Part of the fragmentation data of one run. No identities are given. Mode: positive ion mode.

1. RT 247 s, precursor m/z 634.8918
175.095/1039
177.115/9999
199.126/1811
219.124/1545
221.140/7123
238.168/1775
239.166/1352
243.147/1063
283.173/2246
311.197/1473
327.197/1256
336.175/1256
372.224/1075
393.218/2041
419.867/1461
427.489/1606
473.988/1135
525.293/1799
572.326/1220
573.389/1196
602.324/1075
612.313/1051

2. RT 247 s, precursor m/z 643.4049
166.088/2932
175.096/2524
177.114/6152
188.099/2549
199.132/6176
202.110/2403
221.134/8774
222.142/3388
265.162/7089
267.181/3654
284.177/3125
309.187/9999
437.244/2573
441.272/3198
463.015/2717
469.110/2956
479.238/4375
539.973/2573
551.298/4592
569.318/2356
595.327/4279
595.989/2788

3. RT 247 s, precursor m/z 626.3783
177.121/2818
219.125/3039
221.136/3509
375.198/3315
394.481/2707
435.216/2292
443.062/2486
445.215/3177
449.165/2432
464.873/3177
470.656/2292
490.936/2653
498.205/2845
503.887/2513
503.970/2403
511.993/2486
524.264/2735
559.018/2983
606.060/2486
623.336/9999
623.831/5524
624.849/2459

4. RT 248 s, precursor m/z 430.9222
196.086/6518
210.119/7924
220.131/7406
264.962/7109
306.043/9037
306.160/6816
315.102/7851
316.046/6889
329.005/7406
331.211/8149
332.672/8520
361.120/9999
372.234/7851
381.192/6000
403.205/6293

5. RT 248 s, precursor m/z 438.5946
207.073/6011
218.097/7976
259.111/5798
277.093/9999
288.153/7764

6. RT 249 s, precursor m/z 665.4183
166.090/2242
177.114/4213
188.106/1743
199.126/8442
219.122/2500
221.139/9999
223.148/1714
232.128/1786
239.150/2214
265.165/4384
289.166/1828
305.158/2186
309.193/5327
327.199/5258
347.165/3786
353.214/3086
375.198/1914
393.208/2385
441.270/3156
525.279/2600
569.327/3486
657.374/1957

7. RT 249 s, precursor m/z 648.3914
177.107/2074
178.118/2449
195.093/2874
201.108/2525
219.119/4225
221.139/2500
243.154/2825
283.177/4373
285.149/2374
375.210/3249
379.412/2575
391.152/2399
447.231/2399
459.841/2800
501.848/2399
503.188/2449
507.009/2324
513.742/2775
569.903/2200
645.347/9999
645.847/2349
646.843/3524

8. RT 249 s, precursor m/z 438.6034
166.084/5919
177.108/9999
196.085/4477
210.949/4775
259.036/4925
273.078/4775
275.138/5173
301.049/4826
371.238/4477
420.239/4826
425.225/5271

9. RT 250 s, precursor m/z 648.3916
178.114/4407
201.119/4108
221.138/7032
245.121/4009
278.100/4306
354.910/5446
371.105/3812
375.199/4158
429.257/4108
437.226/4407
460.903/5592
470.985/4555
498.109/4158
503.110/3960
515.898/6585
539.173/3960
566.895/4059
587.291/4506
645.341/4654
645.852/9999
646.293/4306
646.351/9552

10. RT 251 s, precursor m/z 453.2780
177.116/8341
243.099/6557
307.179/7575
330.066/7769
347.169/8787
358.940/6557
393.214/9999
417.225/7707
437.237/7769
437.894/6557
438.224/6815

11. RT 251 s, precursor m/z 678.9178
177.114/4067
178.110/1250
199.253/1416
219.131/1476
221.139/9999
283.174/1716
327.195/1581
352.200/1189
367.208/1160
370.718/1235
371.364/1235
377.148/1295
397.237/2440
440.930/1476
458.403/1280
460.273/1371
467.242/1340
482.965/1476
526.146/1205
530.726/1160
626.932/1385
645.363/1445

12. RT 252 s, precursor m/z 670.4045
178.116/4925
221.135/4671
265.160/4874
303.202/5827
309.203/7587
345.189/4068
357.212/5074
395.229/4522
482.591/4671
482.970/5125
496.811/4623
503.308/4925
516.961/4370
526.992/4220
553.127/4471
588.240/5725
652.555/4170
655.348/7187
656.029/4322
667.119/4573
667.364/9999
667.855/8740

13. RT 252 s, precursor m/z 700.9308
177.111/4768
178.124/3540
214.118/2534
219.121/2052
221.137/9999
243.151/1810
265.163/1952
284.137/1931
309.197/3662
310.211/1992
373.014/2434
397.248/2534
435.223/2614
459.279/4567
460.292/1992
525.283/2455
531.442/1992
553.611/2173
606.370/2193
651.220/2032
667.351/1971
678.885/2073

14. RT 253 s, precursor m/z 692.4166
166.094/6502
199.094/3677
199.129/5068
210.117/6952
219.121/6993
239.144/5248
246.128/3858
265.161/4396
286.134/3722
326.228/3677
503.945/4935
520.984/4529
547.579/4529
583.186/4083
598.036/4171
608.598/6145
639.362/6189
657.386/5023
669.068/3633
689.377/9999
689.880/5112
690.386/7314

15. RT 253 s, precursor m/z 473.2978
161.091/5317
221.138/8085
243.117/4255
259.113/6118
283.124/4362
314.132/4521
320.960/4575
341.054/5693
344.214/4521
371.221/4946
386.876/4255
404.880/4309
417.144/4521
425.725/5849
435.217/5317
437.233/9999
446.727/5317
452.905/4946
457.180/4362
470.227/4255

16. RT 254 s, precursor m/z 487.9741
199.092/9071
219.088/6420
227.069/9999
260.073/8334
261.127/6420
262.124/6606
305.154/7343
393.225/9135
416.224/8886
452.921/8578
460.742/8149
469.266/6791
481.270/6728
482.756/6977
484.922/6606
486.211/7035

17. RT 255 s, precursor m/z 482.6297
177.112/7135
182.063/4087
211.128/3369
236.144/3620
346.918/5985
349.201/3693
375.203/7564
393.215/5845
435.245/6487
437.237/9999
479.239/4659

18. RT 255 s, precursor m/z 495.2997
349.187/4614
393.212/3798
424.223/3845
481.264/9999

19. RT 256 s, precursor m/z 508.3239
177.113/9301
305.156/9145
347.168/9999
437.239/6703

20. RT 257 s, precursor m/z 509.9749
177.115/9999
188.103/5888
261.131/6489
284.145/9467
305.150/6132
309.194/6664
393.214/7621
400.762/5214
451.489/6415
481.261/7909
482.281/5175
507.270/5956

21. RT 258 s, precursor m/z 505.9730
168.108/4033
169.068/3872
177.111/5966
179.025/4233
232.127/4919
281.122/5927
305.153/4152
329.896/5322
337.166/4033
359.190/3750
391.203/9999
394.707/4233
417.017/3952
433.508/4355
437.237/5683
447.103/3547
474.232/4274
481.263/8105
503.319/3508
504.329/4072

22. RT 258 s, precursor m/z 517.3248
188.106/4978
199.097/5244
210.111/5200
221.135/9999
239.151/5815
294.111/5156
305.151/6122
349.191/6342
350.189/6650
375.208/7270
393.207/5595
410.880/5068
469.247/5288
496.927/6694

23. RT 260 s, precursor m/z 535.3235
177.110/9999
201.112/3864
209.098/4448
217.105/3252
221.135/5917
222.134/3220
239.151/5092
245.141/4140
261.120/3191
289.007/3681
307.012/3681
308.243/3466
309.165/3681
347.138/3220
350.174/3252
375.196/3557
394.705/3496
477.156/3191
507.281/3681

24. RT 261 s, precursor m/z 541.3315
177.107/3610
221.139/9999
245.107/2952
287.152/2739
327.193/2760
349.178/4948
366.864/3143
393.215/2973
394.213/3631
481.256/6011
535.298/2760

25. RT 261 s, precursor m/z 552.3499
177.115/9999
178.116/3708
188.104/7465
210.122/3479
221.142/3938
371.224/3530
435.225/4091
481.264/5624

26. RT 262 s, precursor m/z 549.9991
177.113/9999
199.120/3955
221.141/5605
262.116/4504
285.141/4028
311.215/3772
321.120/5165
372.683/4138
393.211/7323
414.963/3772
437.248/6118
482.760/3772
516.030/5493
525.284/4431
534.281/3808
545.916/4138

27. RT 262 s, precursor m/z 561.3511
177.112/9999
188.105/7577
259.114/3940
277.098/4104
327.200/4489
349.177/4104
393.217/4519
394.209/3884
437.233/4519
481.258/8070
504.273/5424
523.273/6196
525.287/5097
540.621/3801
557.971/4489
558.651/5483

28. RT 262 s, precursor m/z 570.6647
188.104/5748
210.118/5411
287.143/4877
349.181/5391
375.195/4325
393.214/5000
429.251/3721
437.232/4039
481.267/7294
525.288/9999

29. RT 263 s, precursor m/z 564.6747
177.114/9999
214.091/3869
218.097/2910
221.140/4860
222.139/3220
238.103/3405
255.146/3252
283.164/3156
331.071/3466
367.166/3220
381.185/3156
393.212/3623
402.692/3344
403.214/5356
437.239/3652
438.239/3869
456.856/3156
473.167/3281
520.345/3530
521.776/3095
540.618/2878

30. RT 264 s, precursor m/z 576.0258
168.115/2741
177.115/9999
221.138/8471
240.111/2839
267.181/2717
293.136/3154
309.191/4174
313.920/2717
321.097/3737
326.221/4126
350.190/2961
376.458/2597
410.142/2573
435.214/3786
438.238/2912
446.226/2986
481.254/3957
507.271/2597
523.279/3884
525.279/2671
563.303/2597
569.318/3325

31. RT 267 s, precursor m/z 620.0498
177.111/5351
199.091/2314
210.113/3139
221.136/9999
261.194/2231
265.169/2190
309.192/2335
459.271/2127
467.177/2541
468.259/2127
469.753/2107
485.275/3222
499.896/2231
525.285/3161
534.281/2541
535.788/2954
569.319/2851
584.019/2273
601.349/2210
606.653/3676
616.673/4338
617.000/2810

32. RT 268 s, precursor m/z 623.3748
177.115/9999
181.090/2731
196.083/3430
200.112/2235
201.066/2145
209.114/1851
221.081/2054
273.022/1941
283.185/2008
327.194/4064
327.226/2235
355.232/2777
393.113/1964
393.217/3949
402.212/2528
431.011/2324
477.980/1897
481.268/3520
486.237/2393
507.279/3206
548.881/2415
563.152/1873

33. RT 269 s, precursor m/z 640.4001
177.115/9193
188.102/4274
201.110/5966
221.137/8505
243.147/4636
265.167/5683
281.171/4152
287.146/7138
309.188/7055
371.227/9999
393.215/6611
453.398/4838
459.013/4314
469.247/4436
481.262/5000
559.287/5000
567.103/4877
571.318/4314
576.987/4274
601.368/5805
613.351/4152
638.688/4877

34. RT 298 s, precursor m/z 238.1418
178.121/9999
178.166/423
179.093/330
179.120/1510
195.077/440
196.134/189
201.063/365
211.104/550
223.131/308
238.142/1778

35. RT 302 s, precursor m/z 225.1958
182.085/364
191.046/986
223.109/610
225.194/9999

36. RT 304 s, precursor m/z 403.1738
170.078/1240
192.108/2080
193.061/1543
209.118/1116
210.061/1074
229.085/1212
244.131/1391
254.894/1763
265.106/2988
283.117/1005
285.098/1157
291.206/9999
292.206/1363
297.059/950
303.056/1446
303.145/937
306.146/1598
309.188/1157
319.145/1226
319.191/1280
324.061/923
401.205/1240

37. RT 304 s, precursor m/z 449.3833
193.135/431
207.056/670
218.099/634
225.196/9999
226.197/1843
233.071/455
239.118/610
259.044/514
261.000/491
261.215/485
279.227/634
287.747/503
315.068/473
337.022/7138
338.020/975
365.147/485
371.114/509
378.063/443
393.084/1286
393.109/915
429.273/437
434.141/443

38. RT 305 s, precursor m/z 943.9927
218.103/2269
255.044/1911
267.104/1891
389.120/2016
416.070/1827
425.157/9999
426.158/3005
443.251/1954
445.174/2374
490.531/1806
499.596/1765
563.126/2773
577.519/2080
591.025/1891
597.079/1827
627.192/1891
748.082/2142
766.389/2479
771.032/2646
835.330/2080
941.294/1975
944.003/2646

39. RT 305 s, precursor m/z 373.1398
167.989/936
206.125/1020
229.074/687
238.881/1009
239.062/614
243.091/728
244.108/999
257.073/1238
261.978/947
264.873/936
274.968/947
285.100/738
287.052/1301
291.063/9999
292.062/1280
292.989/853
293.057/1780
294.062/822
294.180/718
319.197/707
335.178/770
373.140/8583

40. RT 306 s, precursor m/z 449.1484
175.016/405
181.018/643
216.142/314
225.193/465
232.025/306
239.047/359
261.001/541
279.110/348
318.237/325
318.883/340
331.123/420
337.021/9999
338.023/1494
345.020/318
355.098/439
356.037/412
380.457/359
393.084/4233
394.090/825
419.183/295
447.150/299
447.292/654

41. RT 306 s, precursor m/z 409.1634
195.156/7402
201.130/8075
206.067/7114
217.089/8940
217.117/9325
250.885/9999
254.935/7885
258.130/7114
260.114/7211
262.899/6440
263.079/6728
273.167/7597
311.108/6635
313.200/6923
328.232/6347
331.139/7597
332.102/6347
356.259/6347
380.146/6728
382.242/7885
386.200/7021
394.183/6635

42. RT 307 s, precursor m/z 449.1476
175.020/1874
186.109/1184
194.123/782
199.089/762
209.057/814
225.191/854
227.049/1328
248.040/917
260.993/1318
275.176/865
307.026/906
311.041/1081
337.024/9999
338.027/2409
347.152/927
355.033/1462
375.215/731
393.086/6127
393.790/782
394.089/2678
415.019/1256
447.278/762

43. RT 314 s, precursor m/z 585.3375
165.090/1114
172.874/1149
183.119/1172
199.091/1380
202.113/2470
216.120/2146
300.157/1380
301.202/1033
316.094/1044
324.216/4384
325.219/1914
331.186/2204
345.079/1183
351.083/1125
371.213/9999
372.217/3051
397.227/1496
428.011/1299
482.390/1114
537.818/1137
557.653/1125
585.341/2413

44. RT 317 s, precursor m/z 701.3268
193.100/795
205.014/919
227.085/911
233.156/765
286.078/765
307.130/810
321.103/742
353.167/757
365.072/656
409.159/4223
410.168/1374
429.265/687
435.118/950
435.198/772
455.190/718
493.073/765
541.886/1150
548.211/664
603.532/672
645.847/695
686.171/880
701.325/9999

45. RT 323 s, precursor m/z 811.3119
219.126/363
295.106/407
409.167/2484
410.161/493
413.007/267
420.924/287
423.071/313
423.238/287
424.198/260
425.136/9999
425.210/323
426.142/2274
427.142/410
427.213/547
456.716/340
461.145/343
505.114/273
587.118/334
600.335/327
671.180/290
703.249/250
792.287/253

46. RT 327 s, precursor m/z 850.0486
183.150/912
234.974/956
241.248/2047
299.269/1001
321.287/1224
327.200/912
339.111/1157
381.133/890
409.162/2568
418.188/868
428.095/1068
433.155/823
453.004/901
479.261/790
560.500/879
609.088/1090
616.249/790
654.166/790
680.338/1290
716.380/890
761.285/801
808.004/9999

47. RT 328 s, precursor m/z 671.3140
178.075/840
221.143/754
254.253/867
279.155/832
283.272/1560
287.148/892
290.104/927
303.114/875
317.071/953
318.077/840
335.211/710
342.128/823
346.125/849
359.150/780
400.168/901
414.882/719
523.297/797
528.118/745
530.019/1005
606.997/1560
611.290/840
671.314/9999

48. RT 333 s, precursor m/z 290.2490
192.141/536
193.143/545
201.892/561
204.041/712
208.169/1660
217.101/704
225.128/922
229.116/645
265.910/704
273.112/620
275.231/1148
290.246/9999

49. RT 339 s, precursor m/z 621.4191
185.148/392
190.087/432
194.008/780
196.003/539
210.092/486
297.146/419
307.170/370
322.088/388
356.160/392
368.848/370
370.159/392
380.151/392
390.137/432
409.163/633
412.061/374
423.186/361
426.758/379
438.145/397
558.010/446
562.967/512
565.264/370
621.419/9999

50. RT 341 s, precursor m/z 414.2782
194.161/617
195.140/1085
203.084/867
213.053/671
216.099/851
218.015/835
237.128/9999
238.133/1554
271.039/617
300.162/648
313.028/640
315.173/3200
316.176/2405
318.119/609
331.110/859
339.123/1202
339.160/671
353.082/570
359.110/1202
369.086/648
411.163/828
412.218/609

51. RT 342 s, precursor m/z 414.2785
200.052/767
202.114/767
207.991/830
233.107/839
237.128/9999
238.130/1750
241.191/776
243.109/857
251.132/749
278.949/1200
286.064/1481
296.060/875
315.177/8778
316.176/2671
318.130/848
319.139/794
323.057/812
323.240/749
331.219/830
335.181/875
339.130/1182
382.984/749

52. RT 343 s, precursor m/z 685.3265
177.110/997
209.104/1167
251.154/1180
290.135/1216
329.665/1144
345.081/1058
363.186/1265
369.090/1301
387.188/1849
397.696/985
398.109/997
409.171/1387
411.178/1167
439.676/1678
564.168/985
565.195/1009
599.000/1095
602.982/1289
605.222/1095
669.208/1046
683.314/1131
685.330/9999

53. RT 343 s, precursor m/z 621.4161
197.130/1076
230.242/1103
236.131/1322
245.155/1444
249.111/1076
268.098/1307
271.149/1431
275.107/1213
302.210/1417
315.233/1158
323.096/1131
329.154/1131
347.195/1457
357.206/1131
391.118/1213
398.218/1349
452.200/1254
458.996/1090
477.980/2262
539.975/1117
619.399/2534
621.418/9999

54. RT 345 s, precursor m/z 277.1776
170.988/1024
177.045/6801
177.147/614
178.079/807
191.084/751
194.102/933
201.004/694
203.086/1138
204.073/831
205.238/535
205.966/1035
219.094/9999
220.095/1035
232.072/523
241.109/819
242.106/978
253.078/944
259.120/796
267.083/1262
275.273/637
277.174/2355

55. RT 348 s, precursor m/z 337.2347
167.998/1437
171.103/1604
175.148/1754
185.135/1418
195.077/1288
197.127/1268
199.151/1324
200.113/1268
205.074/1473
210.093/2033
217.126/1343
236.168/1437
243.209/1231
250.948/1660
253.202/1680
255.208/1716
256.261/1716
264.958/1604
277.179/1343
283.229/1567
329.167/1493
337.234/9999

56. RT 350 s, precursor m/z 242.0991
177.094/6186
183.111/6568
200.084/5423
214.118/9999
223.040/5192

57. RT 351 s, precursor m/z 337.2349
190.974/1937
218.972/1432
219.124/1116
227.181/1810
228.009/1327
239.064/2063
253.179/1874
254.195/1389
255.203/1999
285.183/1158
286.173/1221
287.178/590
304.201/1537
317.176/1621
319.191/1578
321.255/1348
337.235/9999

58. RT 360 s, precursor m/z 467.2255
181.067/773
191.143/804
195.116/607
198.124/899
214.161/631
229.120/552
241.109/844
241.235/718
250.023/560
256.943/552
260.115/599
275.098/726
283.201/757
301.167/1096
303.124/757
306.272/710
351.114/631
376.945/781
429.280/1159
430.287/1151
435.298/615
467.224/9999

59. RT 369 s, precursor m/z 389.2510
165.068/333
181.098/296
194.123/249
197.131/355
222.896/333
231.083/253
232.022/260
265.064/340
265.132/450
267.043/293
293.197/318
317.133/253
329.250/253
337.133/344
354.165/282
354.238/260
370.123/271
371.209/326
372.256/260
378.128/402
387.236/691
389.251/9999

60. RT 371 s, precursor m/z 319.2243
171.081/2066
171.120/1656
179.031/1609
188.151/1703
189.126/4101
201.143/1609
212.148/3327
215.139/7758
216.147/2729
224.153/1688
225.158/2098
229.156/2776
243.210/1924
253.198/4604
254.196/2761
255.207/2903
271.203/9413
272.212/3376
301.222/1971
302.217/1703
317.209/9999
319.223/5253

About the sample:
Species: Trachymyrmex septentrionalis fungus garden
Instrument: maXis
This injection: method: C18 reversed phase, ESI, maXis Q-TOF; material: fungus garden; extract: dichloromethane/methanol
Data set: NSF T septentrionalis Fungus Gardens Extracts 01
